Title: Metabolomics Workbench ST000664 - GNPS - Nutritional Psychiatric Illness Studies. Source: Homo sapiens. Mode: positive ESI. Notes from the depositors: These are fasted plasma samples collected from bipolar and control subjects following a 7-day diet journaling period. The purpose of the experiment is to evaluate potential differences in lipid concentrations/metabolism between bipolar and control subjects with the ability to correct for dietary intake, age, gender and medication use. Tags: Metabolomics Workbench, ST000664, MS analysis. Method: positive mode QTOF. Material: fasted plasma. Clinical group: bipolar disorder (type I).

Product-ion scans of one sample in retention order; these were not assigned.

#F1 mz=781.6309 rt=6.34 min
146.982 11
184.073 98
576.503 18
597.487 19
598.488 78
621.484 12
721.476 21
722.479 100
758.567 74
759.572 12

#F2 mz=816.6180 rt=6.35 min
184.074 15
758.568 100
816.621 13

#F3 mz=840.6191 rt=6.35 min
184.074 13
655.568 3
782.570 100
840.620 16

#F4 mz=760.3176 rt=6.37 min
86.098 3
125.001 6
184.074 100
185.077 46
186.079 20
758.126 8

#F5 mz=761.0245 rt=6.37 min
86.098 2
125.000 5
184.074 100
185.077 35
186.078 16

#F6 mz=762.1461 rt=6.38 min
125.000 4
184.073 100
185.077 43
186.078 33
187.082 6
758.565 2

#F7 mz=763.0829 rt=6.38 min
125.002 5
184.073 100
185.077 50
186.078 51
187.081 12
760.129 6

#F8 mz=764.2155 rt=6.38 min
184.073 4
579.534 48
623.501 100

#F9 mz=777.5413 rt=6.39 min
184.074 4
478.327 12
502.330 16
575.503 7
579.534 6
649.417 6
737.449 2
758.563 4
759.574 2
777.542 100

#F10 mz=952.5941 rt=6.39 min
184.073 11
758.569 100
952.595 20

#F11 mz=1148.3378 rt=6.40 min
184.073 7
597.484 5
721.477 10
758.568 79
759.579 5
780.550 100
781.553 4
1148.334 26

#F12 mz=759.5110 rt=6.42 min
86.098 4
125.000 10
184.073 100
184.850 3
184.963 7
185.076 38
496.339 4
497.341 5
576.505 3
757.134 20

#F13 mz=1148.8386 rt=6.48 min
184.073 11
721.473 7
746.566 18
747.575 7
758.568 100
759.571 47
780.550 58
781.552 26
782.560 8
1148.833 37

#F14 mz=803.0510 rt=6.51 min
184.074 21
502.330 8
504.349 7
526.329 9
782.556 14
784.577 10
785.580 7
786.580 5
787.585 7
803.053 100

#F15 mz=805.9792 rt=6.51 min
184.073 92
185.076 7
623.500 17
747.492 16
747.573 54
758.570 4
759.571 6
784.581 86
785.587 100
786.588 25

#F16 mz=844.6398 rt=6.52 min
184.073 11
185.076 3
785.586 13
786.590 100
844.639 21

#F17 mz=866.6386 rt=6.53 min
184.074 11
808.583 100
866.637 16

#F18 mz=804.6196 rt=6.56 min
184.073 49
528.343 4
605.549 4
621.484 22
745.480 23
746.565 100
782.566 22
783.570 17
784.579 87
785.579 17

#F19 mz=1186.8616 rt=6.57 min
184.074 16
758.574 38
782.573 18
784.582 100
785.590 34
796.592 14
806.568 63
807.568 21
808.589 31
1186.851 52

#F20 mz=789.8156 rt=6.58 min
184.073 31
185.076 4
186.077 3
730.488 4
731.605 100
772.584 3
784.582 5

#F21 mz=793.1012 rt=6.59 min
184.074 19
784.583 100
785.585 8

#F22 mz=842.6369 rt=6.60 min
184.074 12
784.582 100
842.635 13

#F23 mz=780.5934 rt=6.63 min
146.982 5
184.073 63
185.076 3
575.503 11
597.483 40
639.524 4
721.474 61
753.580 3
758.568 100
759.571 81

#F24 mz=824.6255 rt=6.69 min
184.074 16
766.575 100
824.616 34

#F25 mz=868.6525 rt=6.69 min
184.074 11
810.599 100
868.649 18

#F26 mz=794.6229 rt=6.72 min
184.074 100
185.076 18
186.078 6
589.519 4
611.500 18
735.492 22
735.572 9
736.573 83
785.579 4
792.040 4

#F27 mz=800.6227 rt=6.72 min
184.073 20
742.571 100
772.584 3
773.585 3

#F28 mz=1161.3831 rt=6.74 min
184.073 18
734.567 12
744.587 9
760.583 98
761.586 21
768.588 100
769.593 26
782.568 7
784.585 8
794.605 10

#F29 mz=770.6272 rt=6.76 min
125.001 2
184.074 100
185.077 26
186.078 11
629.541 2
760.578 24
761.585 44
762.587 37
763.590 15
768.127 3

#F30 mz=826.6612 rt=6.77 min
184.073 15
768.588 100

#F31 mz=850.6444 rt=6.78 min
184.073 13
792.586 100
850.637 18

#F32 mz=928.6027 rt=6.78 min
184.072 11
355.077 2
734.567 100
760.571 3
760.592 7
928.595 23

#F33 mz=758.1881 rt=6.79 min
125.000 2
184.074 100
185.077 5
756.143 2

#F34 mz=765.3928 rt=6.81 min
184.073 96
185.077 57
186.077 55
187.079 16
579.532 22
580.536 100
624.500 14
706.485 11
760.572 19
761.588 73

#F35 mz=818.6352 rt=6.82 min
184.074 16
760.582 100

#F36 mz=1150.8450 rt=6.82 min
184.074 12
744.585 11
745.582 10
760.582 100
761.590 33
762.585 11
780.553 9
780.599 9
782.563 55
1150.857 24

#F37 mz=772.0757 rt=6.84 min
184.074 100
185.076 7
599.503 10
600.508 5
723.498 15
724.496 11
760.580 90
761.587 70
762.597 5
772.073 17

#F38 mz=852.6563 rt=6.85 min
184.073 11
794.604 100
852.656 12

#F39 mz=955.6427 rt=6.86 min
184.073 9
760.581 17
761.588 100

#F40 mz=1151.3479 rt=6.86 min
184.073 12
599.506 3
723.488 9
760.587 91
761.588 15
762.593 3
780.587 2
782.563 100
783.568 9
1151.362 35

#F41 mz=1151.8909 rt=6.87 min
184.075 9
599.498 3
723.495 9
724.503 3
760.581 100
761.587 47
762.586 3
782.560 100
783.566 50
784.577 6

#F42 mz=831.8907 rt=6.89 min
184.073 46
185.077 4
648.564 2
649.516 8
772.561 4
773.505 8
773.589 16
810.597 100
811.602 99
812.606 11

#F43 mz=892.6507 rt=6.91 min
184.073 11
834.599 100
892.652 16

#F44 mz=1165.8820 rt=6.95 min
184.073 20
734.574 10
758.570 11
760.587 100
761.585 48
786.604 81
787.612 45
810.597 34
811.603 26
1165.871 11

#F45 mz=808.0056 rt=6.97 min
184.074 46
185.077 5
625.515 2
749.510 4
786.601 84
787.604 100
788.605 28

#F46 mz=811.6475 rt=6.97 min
86.098 4
125.000 8
184.073 100
184.963 2
185.076 40
524.369 3
525.372 4
808.995 18

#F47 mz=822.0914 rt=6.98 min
184.073 100
185.076 14
649.511 7
773.509 12
787.590 7
788.597 7
809.576 7
810.598 61
811.599 73
822.085 15

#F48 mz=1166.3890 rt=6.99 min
184.072 7
758.587 3
759.571 2
760.584 46
761.591 5
786.601 100
787.603 11

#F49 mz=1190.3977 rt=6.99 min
184.074 8
760.580 11
774.597 5
786.598 94
787.603 16
808.580 100
809.584 11
810.598 26
811.604 7
1190.382 29

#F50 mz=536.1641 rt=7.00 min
147.065 13
221.083 7
281.051 81
299.061 12
326.963 18
341.019 12
415.037 28
503.110 34
519.142 23
536.167 100

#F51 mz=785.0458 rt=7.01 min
125.001 3
184.074 100
185.076 8
760.588 7
761.588 5
782.571 5

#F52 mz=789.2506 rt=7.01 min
125.000 4
184.074 100
185.076 34
186.078 18
774.604 3
786.594 4

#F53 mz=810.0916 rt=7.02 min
125.000 3
184.074 100
524.369 2
750.510 2
786.599 3
787.603 3
807.996 6
808.580 3

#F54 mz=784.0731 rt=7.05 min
125.001 3
184.075 100
185.077 5
760.581 2
762.584 2
763.600 2

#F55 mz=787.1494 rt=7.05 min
86.099 3
125.001 7
184.074 100
185.077 14
524.370 2
784.069 4
785.070 4

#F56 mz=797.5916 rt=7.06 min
184.074 100
185.077 10
603.532 3
625.515 9
656.560 5
749.508 12
786.598 76
787.600 6
788.604 4
789.606 3

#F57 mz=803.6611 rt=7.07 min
184.074 29
604.541 2
745.592 16
774.595 1
785.654 1
786.597 20
787.597 1
796.583 2
798.604 1
803.657 100

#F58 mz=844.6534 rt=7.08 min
184.074 11
786.596 100
844.649 13

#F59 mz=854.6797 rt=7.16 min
184.073 12
796.619 100
854.671 16

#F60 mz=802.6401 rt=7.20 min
184.074 25
185.076 3
744.587 100
774.600 5
775.613 3

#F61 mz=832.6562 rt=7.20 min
184.073 17
649.517 16
773.505 16
774.597 100
812.604 4

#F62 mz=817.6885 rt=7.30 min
184.074 27
758.522 2
759.554 4
759.636 100
817.680 23

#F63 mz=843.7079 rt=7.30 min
184.073 21
785.579 7
785.649 100
843.699 13

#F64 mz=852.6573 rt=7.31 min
184.073 11
794.603 100
852.654 19

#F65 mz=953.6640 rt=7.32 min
184.074 15
759.636 100
953.662 18

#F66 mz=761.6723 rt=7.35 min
124.999 2
184.073 100
185.076 28
186.077 9
579.531 2
743.628 4
759.189 2

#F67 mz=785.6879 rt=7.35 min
86.098 3
125.000 7
184.073 100
767.640 18
783.128 9

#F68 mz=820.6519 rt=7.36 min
184.073 21
762.598 100

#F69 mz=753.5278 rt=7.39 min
203.180 6
307.298 5
361.274 93
362.278 100
392.294 67
393.296 59
484.281 8
485.286 9
612.542 69
735.554 8

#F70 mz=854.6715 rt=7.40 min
184.074 12
796.620 100
854.670 13

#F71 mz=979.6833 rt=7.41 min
184.074 13
785.651 100
979.681 20

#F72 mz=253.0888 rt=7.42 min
59.064 42
88.938 3
114.953 2
116.969 67
134.980 5
152.991 4
195.037 100
253.092 10

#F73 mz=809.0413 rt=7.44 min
184.074 100
624.557 16
625.566 70
626.523 11
748.540 12
749.557 80
750.576 12
762.603 13
788.611 61
789.635 13

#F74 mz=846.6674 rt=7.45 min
184.074 12
788.612 100
846.658 19

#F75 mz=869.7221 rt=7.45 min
184.074 18
811.664 100
869.716 15

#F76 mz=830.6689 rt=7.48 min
184.073 12
772.618 100
830.666 27

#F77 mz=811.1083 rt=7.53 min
125.000 2
184.074 100
605.546 3
627.531 7
628.530 3
751.522 10
752.527 5
788.613 6
793.654 3

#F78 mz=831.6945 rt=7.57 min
184.074 38
773.650 91
831.694 100

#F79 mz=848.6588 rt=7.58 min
184.074 16
185.077 1
789.617 3
790.622 25
848.651 100

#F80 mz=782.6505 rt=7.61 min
184.073 100
262.252 17
577.527 5
584.577 9
599.497 7
602.584 37
641.580 10
723.489 14
723.537 12
764.640 81

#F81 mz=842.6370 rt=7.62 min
184.073 14
784.582 100
842.645 72

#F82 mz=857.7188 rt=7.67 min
184.073 18
195.036 13
799.662 100
857.710 18

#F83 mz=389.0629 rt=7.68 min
116.968 25
134.978 3
195.036 100
371.054 20
389.063 7

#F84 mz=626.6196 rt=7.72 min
59.062 17
100.112 1
122.014 1
203.091 7
239.003 2
286.167 12
433.030 10
608.553 7
626.619 100

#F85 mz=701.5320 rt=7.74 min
59.062 26
184.071 1
641.504 5
701.534 100

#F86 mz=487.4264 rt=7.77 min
146.875 7
148.882 7
165.093 10
175.111 6
232.983 10
324.903 10
373.317 6
427.013 59
429.374 100
445.023 17

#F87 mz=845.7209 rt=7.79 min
184.074 20
787.666 100
845.719 12

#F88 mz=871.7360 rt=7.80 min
184.074 18
813.682 100
871.736 13

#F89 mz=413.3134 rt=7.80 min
118.919 4
162.947 13
222.021 5
232.981 13
250.992 5
264.268 10
293.006 17
353.044 5
404.307 23
413.312 100

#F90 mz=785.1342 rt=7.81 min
124.999 4
146.982 3
184.074 100
185.077 3
723.508 4
725.504 6
760.558 4
760.617 9
781.623 4
782.560 9

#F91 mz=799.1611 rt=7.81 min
184.074 100
605.082 3
626.579 7
627.584 6
750.573 15
751.574 15
781.647 3
787.668 45
788.667 46
799.161 12

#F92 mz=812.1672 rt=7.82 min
184.074 100
626.585 23
750.579 34
751.577 19
776.589 21
787.664 72
788.671 62
809.649 98
810.646 86
812.163 33

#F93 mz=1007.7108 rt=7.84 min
184.073 13
813.682 100
1007.710 20

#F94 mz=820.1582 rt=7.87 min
184.073 4
586.592 2
604.605 2
612.606 2
613.613 2
630.617 2
761.589 6
762.596 10
790.615 6
820.150 100

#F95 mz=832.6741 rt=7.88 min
184.073 12
774.634 100
832.663 56

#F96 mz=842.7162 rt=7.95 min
59.063 3
184.073 13
185.082 2
604.596 5
766.655 12
776.583 2
784.580 61
784.658 2
835.660 2
842.710 100

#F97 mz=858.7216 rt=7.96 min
184.074 11
800.651 100

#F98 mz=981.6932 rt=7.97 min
184.073 13
787.668 100
981.694 23

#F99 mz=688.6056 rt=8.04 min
313.272 11
339.288 10
341.305 13
387.306 5
389.307 7
415.343 8
579.531 13
653.568 100
671.570 21
688.597 55

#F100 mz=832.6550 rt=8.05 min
184.073 4
361.272 2
387.287 1
472.358 3
612.620 1
649.508 1
691.614 2
773.497 2
774.635 14
832.658 100

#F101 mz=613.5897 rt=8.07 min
313.274 30
314.278 31
339.290 28
340.293 36
577.520 2
578.521 100
596.532 8

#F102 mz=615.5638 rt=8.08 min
313.273 7
314.278 18
315.281 17
316.282 8
340.292 15
341.297 20
342.299 10
578.521 11
580.528 100
615.564 30

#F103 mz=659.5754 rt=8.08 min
59.063 15
184.077 21
253.092 3
386.342 11
453.235 8
594.376 27
659.584 100

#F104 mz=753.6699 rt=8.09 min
59.063 7
321.211 11
395.255 2
591.489 2
633.478 13
693.494 31
693.526 6
694.478 6
723.573 3
753.666 100

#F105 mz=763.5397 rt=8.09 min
116.967 5
184.074 100
185.079 11
195.037 57
617.505 4

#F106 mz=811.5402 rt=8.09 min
184.074 67
217.019 41
262.252 12
613.606 15
617.508 100
628.588 13
631.623 38
752.590 38
793.675 90
811.541 50

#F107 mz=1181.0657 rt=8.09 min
313.276 21
339.289 21
551.503 72
577.520 72
586.527 15
586.557 7
595.520 21
612.557 100
883.674 8
1181.050 9

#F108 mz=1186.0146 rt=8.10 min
591.493 42
616.570 2
617.508 100
1186.017 47

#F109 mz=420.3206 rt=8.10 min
86.097 3
136.932 5
162.948 14
264.265 9
313.003 4
325.037 4
385.335 3
385.350 4
411.313 36
420.322 100

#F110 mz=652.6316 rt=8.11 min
59.063 13
339.290 4
355.287 6
379.283 3
435.346 2
575.508 3
576.580 3
617.552 2
634.618 3
652.630 100

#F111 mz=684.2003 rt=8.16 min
207.031 2
221.085 5
266.998 2
281.054 3
295.102 2
341.017 17
355.070 12
400.984 2
429.089 25
684.201 100

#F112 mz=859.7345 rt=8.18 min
184.074 17
801.683 100
859.734 18

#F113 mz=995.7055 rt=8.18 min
184.073 12
801.681 100
995.712 24

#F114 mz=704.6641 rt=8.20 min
59.063 11
184.074 4
185.075 1
262.256 1
628.605 5
644.556 1
646.621 2
669.586 1
704.664 100

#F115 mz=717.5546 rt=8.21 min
59.062 29
184.074 58
341.301 31
342.303 16
357.976 4
415.336 5
458.300 5
610.258 12
682.607 100
700.566 6

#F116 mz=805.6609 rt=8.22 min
59.063 17
184.073 100
185.076 30
186.079 18
643.519 21
747.600 9
750.587 15
764.592 10
787.666 54
801.690 32

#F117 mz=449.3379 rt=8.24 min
59.063 99
116.965 8
195.037 23
196.035 9
197.042 8
253.091 13
255.003 10
255.107 9
420.323 20
449.341 100

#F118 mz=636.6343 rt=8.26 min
59.063 12
250.256 6
337.276 30
339.289 25
554.461 15
600.620 5
601.518 62
618.605 37
619.530 6
636.635 100
